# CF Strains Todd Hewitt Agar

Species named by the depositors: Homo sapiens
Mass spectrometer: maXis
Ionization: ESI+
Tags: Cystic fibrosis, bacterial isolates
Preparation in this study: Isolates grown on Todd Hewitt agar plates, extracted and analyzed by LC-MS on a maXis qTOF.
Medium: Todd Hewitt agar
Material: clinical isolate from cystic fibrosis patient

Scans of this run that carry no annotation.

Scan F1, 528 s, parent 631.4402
631.4408,100
629.4065,8
628.3975,9
624.7792,7
585.0543,9
581.4967,7
564.9910,7
537.5623,8
515.3551,8
431.8339,9
402.2239,7
401.0049,8
340.0168,9
337.9562,9
320.1548,8
314.0167,7
295.9283,7
285.2743,7
284.2466,8
283.2635,11
271.2288,7
257.2198,9
235.0439,8
203.1309,11
184.8888,11
177.1595,7
149.1525,7
140.0648,7

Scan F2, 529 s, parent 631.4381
631.4406,100
629.4426,7
577.1379,8
561.8438,7
545.4171,8
497.2180,8
488.3087,7
453.5569,7
445.0998,8
428.3051,9
421.0174,11
414.0753,11
403.9562,10
393.0040,8
391.3191,8
345.2457,9
315.0004,9
301.1974,11
285.2657,8
284.2646,9
283.2567,7
279.3059,7
271.2452,9
271.2158,7
266.0451,7
252.2630,7
185.1593,9
87.0459,11

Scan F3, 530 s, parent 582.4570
481.3316,13
454.9594,13
385.2398,10
360.9789,10
356.9489,9
346.7840,9
337.2696,9
293.1853,12
284.2690,22
284.1853,14
283.2627,100
282.8186,10
282.3374,9
280.2702,12
265.1380,9
263.8674,12
245.1623,10
221.9024,10
197.1186,15
191.0977,12
184.8916,11
182.8967,11
176.0606,13
150.9814,9
133.0866,11
124.0028,10
97.0690,12
89.0567,10

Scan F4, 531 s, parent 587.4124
587.4117,100
584.4722,5
553.3236,6
524.4791,6
497.4349,5
447.2536,6
442.3315,8
423.7789,6
404.3435,7
384.9352,5
380.9866,5
343.1580,5
322.0140,7
313.2702,5
304.9660,7
298.1620,8
271.2417,5
266.8593,6
261.2002,6
227.0937,6
212.2376,6
200.1668,6
197.1213,5
176.0645,12
171.0740,6
157.0823,7
150.0789,6
110.1105,6

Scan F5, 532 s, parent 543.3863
543.3844,100
541.5238,6
488.0271,5
487.2062,5
486.5175,6
484.2227,5
415.2407,6
346.7874,5
311.2964,7
298.0830,6
287.1288,6
285.2976,5
284.2979,5
283.1326,5
270.9700,5
256.2618,9
254.0752,5
243.1337,6
242.2914,5
241.9480,5
186.1098,6
185.8875,5
183.2301,7
153.0991,6
149.1306,7
147.0043,6
138.9073,6
87.0458,5

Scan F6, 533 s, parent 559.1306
559.1311,100
557.4192,7
557.3684,8
556.5172,7
541.3018,7
527.3785,6
502.5288,6
496.9766,9
476.5413,7
472.3195,6
435.8416,6
422.7645,6
417.2727,6
372.1042,10
358.0854,9
355.0619,7
350.2127,7
303.0630,6
287.0193,6
283.2564,7
231.0924,10
227.0607,9
226.0591,7
223.0579,7
214.9657,6
184.8806,7
89.0585,8
87.0439,7

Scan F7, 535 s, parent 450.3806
448.3383,10
399.3697,11
383.3567,15
360.3309,9
358.3053,9
334.1693,8
323.2312,9
313.2663,15
306.1645,9
301.2037,11
286.0298,10
284.2662,42
283.2960,32
283.2617,100
283.1022,12
245.0809,9
188.1655,10
187.1089,12
184.8847,13
175.0304,14
135.0035,9
129.1010,9
125.0940,17
115.9279,13
111.1160,14
91.0656,17
88.9646,13
82.9462,15

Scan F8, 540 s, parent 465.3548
465.3525,100
463.3018,9
463.2688,10
449.2272,12
447.2575,13
444.3613,10
395.1541,9
377.1006,9
354.2329,9
353.2278,16
337.2618,11
329.0544,9
313.2664,14
311.2975,16
301.1073,13
294.1284,10
284.0866,9
251.9123,13
248.1717,11
221.1535,10
211.0286,10
205.1216,10
195.1362,10
186.1097,10
150.0422,11
149.0674,9
111.0930,10
109.1093,13

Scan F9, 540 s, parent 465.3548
465.3531,100
463.3233,5
447.2829,4
431.2017,4
423.2756,5
419.8878,4
413.0804,6
376.9695,6
354.2317,6
353.2300,14
351.0986,6
350.1866,4
349.1383,5
348.3476,4
346.2434,4
343.1616,5
323.1815,4
308.2938,4
284.1504,5
265.2672,4
245.2990,8
239.1454,5
184.9130,4
184.8887,4
138.1655,4
133.0867,4
130.0901,5
121.0912,5

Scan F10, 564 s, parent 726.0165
687.4424,6
686.5158,6
686.4356,46
685.5595,5
685.4347,100
684.3449,4
666.4186,5
663.4450,5
244.1612,5
233.1782,7
186.1212,9
175.1304,7
157.0972,4
139.0736,8
117.0947,14

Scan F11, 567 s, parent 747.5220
747.5225,100
745.5123,10
744.5153,12
685.5575,11
685.4512,14
608.3812,10
606.5340,10
578.4277,11
577.5218,13
563.5109,18
562.4884,19
561.4895,15
423.1489,11
413.2623,12
367.3441,10
339.3242,11
339.2820,12
326.2739,12
325.2710,29
322.2692,17
251.2346,16
227.2045,10
219.2080,13
184.0732,32
155.0111,11
137.1324,18
123.1144,12
121.0984,12

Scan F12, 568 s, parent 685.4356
685.4349,100
665.4660,2
631.6945,2
559.9412,2
552.3280,3
548.4825,2
547.4708,2
340.2952,2
339.2884,4
336.9408,2
325.2750,4
296.9098,2
272.1723,2
203.1263,2
191.1250,2
190.9029,2
188.1016,2
184.0708,2
153.1286,2
150.9764,2
140.0694,2
133.0819,2
126.0498,2
120.9666,2
117.0902,2
109.0969,2
88.1136,2
87.0458,2

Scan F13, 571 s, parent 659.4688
659.4694,100
657.8448,4
657.0905,4
656.4454,5
656.2550,4
608.3928,8
607.3916,21
600.2876,5
551.3997,6
551.3270,11
495.2645,25
457.4295,4
439.2633,4
439.2047,10
417.3006,4
334.2455,4
313.3225,4
312.2929,8
311.2922,4
255.1566,4
242.2741,4
237.2246,4
219.1211,4
184.0743,7
177.0058,4
155.1770,4
120.0760,4
107.0879,5

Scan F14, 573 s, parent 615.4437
615.4436,100
613.1453,4
612.3875,5
612.3285,4
611.9055,4
598.9924,4
578.2448,3
570.4460,4
566.7723,4
438.1430,4
437.9142,5
405.7229,5
404.9962,3
358.0604,5
347.2978,4
312.2903,5
285.2400,4
284.8089,4
271.2293,4
265.8628,5
263.1148,4
247.1097,5
191.1906,5
176.0591,5
164.9261,5
144.0782,4
132.1042,4
117.0930,4

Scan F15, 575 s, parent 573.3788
571.8569,5
571.6530,4
571.4165,100
571.3418,5
570.5698,5
537.3076,4
527.3551,4
522.3591,5
516.3700,5
495.5340,6
459.2670,7
432.0479,4
409.1898,4
358.1585,4
257.3077,6
256.2596,4
184.8885,5
178.9045,5
165.0846,5
157.1046,7
113.1135,5

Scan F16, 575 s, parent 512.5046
512.5012,23
459.2640,28
441.2597,14
415.8076,14
404.2097,14
403.2021,100
389.0957,12
350.3016,17
348.1430,25
347.1385,74
341.3334,12
311.2971,12
310.7556,13
301.1382,14
292.0882,12
291.0740,33
283.2622,29
256.2614,45
229.2404,12
228.2344,12
185.8934,15
172.1076,13
157.0049,12
147.1141,17
123.0877,12
109.1010,11
102.0967,16
87.0420,12

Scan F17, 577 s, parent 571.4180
571.4176,100
569.6261,5
569.3868,3
569.3307,3
568.5698,5
567.1901,3
555.0599,4
511.8363,3
509.3299,3
484.6822,3
377.2141,3
363.9837,4
358.1816,4
344.7729,4
330.1663,3
313.3300,4
313.3054,3
311.2875,4
302.3161,4
284.2678,4
283.2611,5
261.1263,3
259.0265,4
235.0195,4
228.8646,3
227.1746,5
206.1252,4
203.1082,4

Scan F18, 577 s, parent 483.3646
483.3645,100
481.3487,10
480.4752,4
465.3939,4
463.2136,5
447.3419,4
439.2598,3
429.4204,6
413.2017,4
377.2206,4
343.1507,4
339.1631,5
327.0060,4
323.9826,3
311.2994,4
309.3209,3
283.2665,5
283.2364,4
275.9107,4
255.2332,6
250.2399,4
212.1015,6
170.0408,3
156.9478,4
155.0658,5
101.0575,4
97.1022,4
86.0969,5

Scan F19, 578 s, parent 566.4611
563.3145,10
548.5596,10
508.4016,10
495.1454,11
477.2794,10
427.1947,14
423.2635,10
399.1836,14
329.2422,11
329.1736,11
327.3457,14
312.2997,13
312.2507,13
311.2943,100
310.3153,11
310.2796,11
301.8704,11
299.3116,15
284.2879,20
284.2611,11
282.2783,16
279.2061,10
229.1263,15
196.7698,14
195.1502,12
177.1198,11
123.1122,14
111.0449,12

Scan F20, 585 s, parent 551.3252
551.3242,100
548.3684,5
508.9662,5
499.5073,6
495.2468,5
489.3804,5
468.4778,6
466.1229,6
420.9842,5
420.0381,5
416.2782,5
413.7795,6
413.2823,6
383.1780,5
365.4261,6
309.1599,5
298.3472,5
277.7694,5
255.0838,6
245.9314,5
218.0221,6
202.9551,6
197.0765,5
183.0793,5
135.0822,8
135.0059,7
133.0589,6
97.0982,6

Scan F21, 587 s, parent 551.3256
551.3232,100
549.3608,6
547.7591,8
530.8264,6
528.3789,6
521.3925,8
509.3298,6
465.4025,8
463.4190,6
418.2113,7
409.1707,6
405.2995,6
400.0260,6
381.9301,6
335.1953,6
273.1571,9
255.1665,7
250.9637,7
250.9039,5
216.0776,5
199.1359,9
199.0181,7
184.8887,7
176.0657,9
147.0092,6
133.9962,6
133.1048,7
107.9642,7

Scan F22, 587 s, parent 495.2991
495.2961,100
493.5674,8
479.2836,10
455.3061,9
447.2158,8
435.3480,6
393.2442,7
382.1671,8
379.8119,9
363.1991,7
362.1882,7
346.7912,7
336.1859,7
323.1780,6
311.1627,11
301.1317,9
286.8208,7
280.1502,6
265.1734,8
263.2379,7
254.9823,8
218.0223,10
177.0854,7
174.0982,8
173.0114,6
147.0043,10
109.1011,7
80.9453,12

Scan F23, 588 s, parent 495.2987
495.3002,100
493.5544,14
477.8220,10
453.0864,10
437.7483,12
434.3983,11
406.7932,11
395.4110,10
354.8182,9
316.2961,9
284.2172,11
277.2494,11
269.8127,16
265.0598,12
263.1280,11
260.2049,9
247.1549,14
212.2374,9
195.1758,14
193.8553,11
186.9024,12
184.8831,10
182.0747,11
178.8966,10
147.1151,15
135.0068,9
128.0079,10
121.0977,11

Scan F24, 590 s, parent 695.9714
695.9708,33
693.4636,16
651.4271,17
640.5726,16
551.4974,21
515.3581,16
464.7188,16
450.2888,25
376.2626,34
359.2144,17
337.1882,16
325.2753,42
287.1756,20
261.1607,16
233.1803,18
229.1403,47
210.1311,17
204.1307,17
203.1288,100
200.1233,54
190.9048,25
184.8910,16
164.0044,24
157.1243,16
133.9844,17
117.0893,27
109.1029,19
87.0433,86

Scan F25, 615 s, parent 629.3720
629.3713,100
627.5242,5
627.4679,5
627.2952,5
627.1608,5
603.3995,5
587.4361,5
583.4390,6
563.4745,5
554.3759,6
461.3113,5
446.7153,5
435.4348,6
432.1184,7
430.4877,7
406.3404,6
368.9267,5
347.2778,8
316.1795,5
284.8132,5
235.0589,6
213.1100,6
199.1639,5
190.9023,6
184.8848,6
176.0721,6
142.9401,6
99.0907,9

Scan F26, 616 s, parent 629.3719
629.3668,100
626.4264,10
610.9819,9
565.4767,10
554.4084,9
511.3905,9
481.3263,10
457.3190,9
423.9585,11
402.7776,9
400.7375,11
368.1442,12
352.8250,11
339.2140,12
317.0105,9
308.0980,9
293.1949,11
291.9742,10
290.0886,10
286.8137,11
278.2764,10
225.2399,10
224.2296,9
208.9831,10
181.0862,11
135.0035,11
119.1260,18
101.0694,10

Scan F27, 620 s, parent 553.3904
553.3874,100
551.6300,32
551.4095,48
551.3487,26
550.6277,38
536.2041,8
512.9936,7
497.0190,9
483.3141,7
414.2941,8
385.2050,9
369.2063,7
356.0708,7
320.0519,8
312.2968,8
296.2616,9
295.2792,8
289.0915,7
284.8148,7
283.2615,10
250.2183,8
238.9553,8
230.1419,9
219.1218,8
183.9684,7
181.0465,11
174.0775,7
107.9746,10

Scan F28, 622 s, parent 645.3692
645.3649,100
643.3825,9
589.4193,10
587.5710,10
514.2686,9
495.4513,10
417.3749,9
363.1976,13
363.1667,10
325.2868,11
299.2584,18
296.8629,12
284.8215,11
272.2220,11
271.2304,12
270.9868,9
242.2454,10
232.0820,9
218.0901,11
203.1283,9
191.9091,9
148.9439,11
135.0026,11
133.0890,9
133.0683,11
132.1001,19
115.0780,12
93.0686,11

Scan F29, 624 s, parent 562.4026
560.5206,64
560.4041,13
559.5175,42
559.3857,25
515.3276,15
475.3013,29
449.3629,11
420.2421,17
419.2346,42
374.4232,13
364.1748,31
364.0865,11
363.1736,58
361.9882,15
349.9082,13
327.3333,44
310.3108,100
309.3222,30
307.1116,31
299.3085,16
282.2781,94
281.2942,35
276.8860,12
252.0485,11
251.0446,31
244.8544,11
177.1120,11
95.0835,11

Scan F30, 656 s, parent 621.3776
619.4292,11
619.3652,22
611.1989,9
556.3777,10
555.4626,9
555.4000,11
554.3895,19
553.3879,68
531.3956,13
530.3364,8
520.7798,10
516.2261,8
413.1815,9
345.2062,8
315.1907,9
315.1670,15
314.1829,31
313.1827,100
292.1953,9
271.2242,16
263.1921,9
211.1529,13
194.0326,8
176.0623,8
171.1963,8
106.0006,9
105.0143,12
89.1054,8

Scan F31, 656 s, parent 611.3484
590.3985,11
579.2263,12
569.0142,12
567.3746,12
555.3840,13
554.3991,28
553.4803,13
553.3864,62
462.3369,15
434.2950,13
426.4471,12
421.4046,12
418.2520,12
412.3172,12
335.1407,16
315.1801,13
314.1866,19
313.1811,100
281.2993,12
234.0270,14
177.0457,12
175.0306,13
172.9800,14
163.0148,15
146.0827,16
106.9503,13
83.0604,16
69.9550,12

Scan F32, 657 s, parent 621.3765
619.4412,12
619.3654,36
574.4279,7
555.4033,10
554.9941,7
554.3964,44
553.3896,99
532.4443,9
452.9771,8
337.2291,8
317.2267,9
316.1796,8
314.1803,16
313.1793,100
291.9473,9
291.1971,10
284.8478,9
271.2286,9
263.2006,11
242.2820,9
218.9360,9
218.0809,8
176.0657,9
175.0306,8
135.0009,9
132.9810,9
102.1154,10
97.1002,10

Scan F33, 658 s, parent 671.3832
671.3809,100
669.4407,15
585.3897,10
579.5748,10
555.3889,8
540.5382,8
418.6906,10
400.7215,8
391.0548,10
350.2638,8
325.2716,15
314.2733,9
313.1767,10
311.3003,16
299.0478,8
294.2817,8
284.8240,9
283.2527,8
263.2035,10
243.2823,9
223.2127,9
218.8358,9
216.9285,8
196.8699,9
184.8966,9
166.0463,10
148.9920,8
109.0989,9

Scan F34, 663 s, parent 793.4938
793.4916,100
757.5003,12
735.0510,14
722.7820,14
625.4854,14
553.3984,18
551.3201,14
537.2310,17
535.0354,13
451.8584,13
410.2053,17
383.1048,13
337.1566,15
323.1713,17
322.3748,15
315.1805,15
313.0420,12
302.7971,15
287.2320,15
286.9861,16
283.1833,15
270.9803,12
237.1364,14
233.1777,16
203.1311,21
176.0633,14
133.0087,16
90.9786,17

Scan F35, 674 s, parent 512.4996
512.5021,100
469.3766,13
469.3494,14
453.7733,17
426.8442,11
387.9196,12
381.7948,24
343.8718,15
320.8548,12
316.9887,13
302.0180,11
296.9026,12
292.9596,12
283.2628,28
280.3191,14
274.2712,12
256.2682,42
253.1881,11
225.0993,12
188.8721,12
176.0662,41
162.0487,12
162.0108,12
144.0805,11
135.0017,19
133.0848,13
107.9659,12
90.9782,14

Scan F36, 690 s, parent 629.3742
629.3751,100
626.9282,9
585.5346,13
582.4276,7
570.5287,6
520.9440,8
497.2849,6
477.0109,8
454.9936,7
387.2443,7
366.0237,6
340.3545,8
336.8429,7
313.0455,7
311.1736,12
281.1730,6
275.0764,6
242.8429,7
226.9482,9
219.0982,7
217.1371,7
197.0295,7
184.8863,8
176.0655,11
174.0539,8
163.0023,7
135.0024,13
90.9756,7

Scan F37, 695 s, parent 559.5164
559.5182,100
557.4937,10
557.3740,8
457.2775,10
445.8509,9
413.3071,7
389.1985,7
382.9684,8
341.1910,7
311.2962,7
298.9660,8
296.0857,8
275.0102,7
269.2355,7
258.9307,10
255.1508,8
252.9740,7
245.9941,7
213.0088,10
178.0657,8
175.0406,7
174.0197,10
162.9971,8
162.0502,12
158.9617,10
135.0013,7
90.9729,8
87.0459,8

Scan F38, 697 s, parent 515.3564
515.3548,100
513.5094,18
513.3378,12
512.5033,38
512.3239,15
501.7057,14
471.3456,13
411.2691,13
381.8065,13
379.9946,12
315.0078,11
313.8903,13
312.0369,16
283.2646,13
264.9635,12
257.2862,13
256.2626,14
242.9266,11
238.9492,15
226.9550,16
210.0398,12
176.0654,21
175.0309,12
158.9663,12
156.0081,14
135.0051,19
132.1047,15
97.1004,13

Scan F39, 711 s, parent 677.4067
677.4141,100
675.4554,13
624.3817,14
501.4513,18
477.9096,13
474.3129,16
473.9717,15
417.2527,16
404.2079,12
326.2876,14
318.0880,12
310.1047,14
303.0218,13
300.9827,14
295.9180,14
288.0848,14
270.9813,25
257.9176,16
251.8969,13
249.9100,15
240.9196,14
191.9780,15
184.0788,17
179.2294,13
176.0646,18
176.0342,16
135.0037,19
123.0439,16

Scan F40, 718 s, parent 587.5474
587.5474,100
550.4690,9
530.3662,19
475.3170,11
474.3105,41
463.4136,9
418.2545,10
408.0607,10
384.8407,10
362.1839,16
355.0274,9
347.1422,11
329.2378,10
321.1684,11
295.2234,10
287.0457,10
282.2730,10
272.8871,11
244.0578,10
226.9590,12
194.0276,10
176.0639,13
170.0404,12
162.0534,11
158.1327,12
136.0309,9
95.0832,11
90.9802,9

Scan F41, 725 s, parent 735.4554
735.4623,100
733.5469,15
731.2975,14
690.4269,14
585.4092,14
581.7546,18
549.3369,15
490.9162,15
478.0870,16
466.9944,16
375.7852,17
365.0916,13
325.2036,15
258.1854,22
251.2343,17
234.1849,14
228.9516,14
226.9488,40
221.1977,17
218.9153,16
181.0086,14
176.0840,13
175.0331,15
162.0489,16
161.0207,16
136.0078,14
135.0038,17
132.9935,16

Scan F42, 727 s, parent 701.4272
701.4260,100
699.4846,12
698.9477,14
698.4404,23
698.3074,11
646.3715,9
644.8644,9
630.4877,10
577.4639,14
512.2563,10
437.2057,10
410.9033,12
362.9205,15
340.9538,11
325.2724,11
297.0835,10
286.8225,12
285.0074,9
274.0631,13
223.0336,15
221.1553,12
204.0714,12
200.1179,12
179.1857,11
164.0129,11
162.0559,13
158.9646,12
117.0883,13

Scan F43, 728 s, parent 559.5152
559.5117,100
557.4497,10
557.3722,8
556.8820,10
517.3186,9
515.7463,8
515.3151,20
511.4170,10
503.3168,10
469.3160,8
407.8198,9
358.1507,9
333.2683,8
306.0807,8
259.0099,11
253.9860,12
226.9469,10
226.8686,10
220.7690,13
216.9137,9
204.0693,8
201.1068,8
184.8887,8
176.0616,10
174.0139,10
162.0514,13
158.9662,8
90.9732,9

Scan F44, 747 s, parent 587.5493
587.5496,100
553.3439,14
503.2168,14
481.2541,11
459.3239,11
459.0485,12
421.3324,13
409.0150,12
325.0865,13
324.8962,12
320.9065,11
315.1281,12
314.1055,14
286.1385,11
275.0899,16
242.9640,11
226.9522,20
216.9178,21
202.9898,13
199.1260,16
185.1137,11
184.9271,14
174.9890,12
162.0497,12
158.9630,18
135.0024,31
132.1026,16
59.9741,16

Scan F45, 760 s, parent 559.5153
559.5139,100
531.4355,10
520.2536,9
515.3336,11
515.3046,16
459.4134,11
458.2637,10
412.2807,12
402.4588,10
344.7949,9
337.2510,10
331.1964,11
308.9398,10
300.9039,13
289.0663,11
262.9444,9
258.1473,11
229.9937,9
216.9172,10
190.0464,10
176.0647,18
175.0279,16
162.0504,9
150.9715,10
150.9299,9
135.0005,18
125.0208,9
90.9766,11

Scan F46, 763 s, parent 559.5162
559.5157,100
557.4943,18
557.4263,18
557.3568,20
556.4280,18
541.5051,20
502.2479,20
466.2990,19
464.6692,21
432.4533,17
431.3956,25
427.2109,19
426.9397,28
379.0527,28
346.2100,22
337.2217,23
324.9026,22
298.0211,19
242.1706,30
235.1595,37
233.0942,26
216.9170,43
212.9708,19
211.0431,18
203.1251,21
188.0293,17
177.1197,30
176.0672,23

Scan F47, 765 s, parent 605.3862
605.3889,11
603.4150,24
602.3968,10
599.5605,9
589.8069,15
579.3387,14
539.4002,12
538.3990,26
538.2189,13
537.3966,100
537.2693,8
532.9237,8
531.3829,8
498.0844,10
475.3290,13
474.3153,10
473.3071,8
457.3087,8
444.0324,9
437.2349,9
415.0319,9
369.1996,9
367.9402,12
291.2289,14
289.2409,13
255.1770,8
242.2865,16
87.0461,10

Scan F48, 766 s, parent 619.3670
619.3646,100
617.4869,8
617.4142,21
617.3400,6
616.6141,12
616.4562,11
581.3403,12
578.9844,8
578.3341,16
573.3633,19
540.2867,9
537.4008,15
529.5329,6
517.1588,8
433.3200,9
353.2376,6
336.1434,11
333.1106,9
327.1905,19
313.2009,10
311.2935,10
261.0823,12
242.2861,11
237.1859,11
232.9919,13
218.9957,13
125.0946,12
104.0736,13

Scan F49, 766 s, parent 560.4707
558.3639,31
558.0539,28
556.7726,26
539.3445,47
536.7853,24
517.3322,42
515.3159,42
514.3372,37
505.5879,47
503.2395,32
469.3106,100
460.2678,34
446.7298,26
433.9901,25
411.8909,25
405.7733,25
399.2604,26
321.1703,44
314.3172,43
314.2855,24
312.6664,42
288.0958,56
209.1365,43
126.0257,46
110.0337,38
73.9462,35

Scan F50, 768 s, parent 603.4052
603.4103,49
601.5558,9
601.4517,15
600.2596,5
593.6105,5
559.2692,5
545.4774,4
541.3669,9
539.4075,8
538.3995,30
537.4765,8
537.3956,100
537.2167,7
537.1660,13
536.4061,9
531.3352,11
530.5748,5
504.1972,5
494.7962,7
490.1597,7
451.4425,6
443.7880,5
326.1691,9
316.7952,7
223.1240,7
187.2289,7
143.0188,11
90.0537,11

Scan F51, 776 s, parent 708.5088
705.4573,16
705.4242,12
687.4778,18
665.5042,9
665.4485,18
664.4583,55
663.4478,71
608.3909,53
607.3872,100
555.3911,10
553.3263,10
552.3259,15
551.3277,70
551.2107,11
528.6335,12
496.2716,19
495.2648,46
485.0355,10
484.8560,12
440.2237,13
419.3941,9
398.1982,10
371.1555,10
282.0793,13
267.2648,9
261.1642,11
247.2451,10
184.0724,18
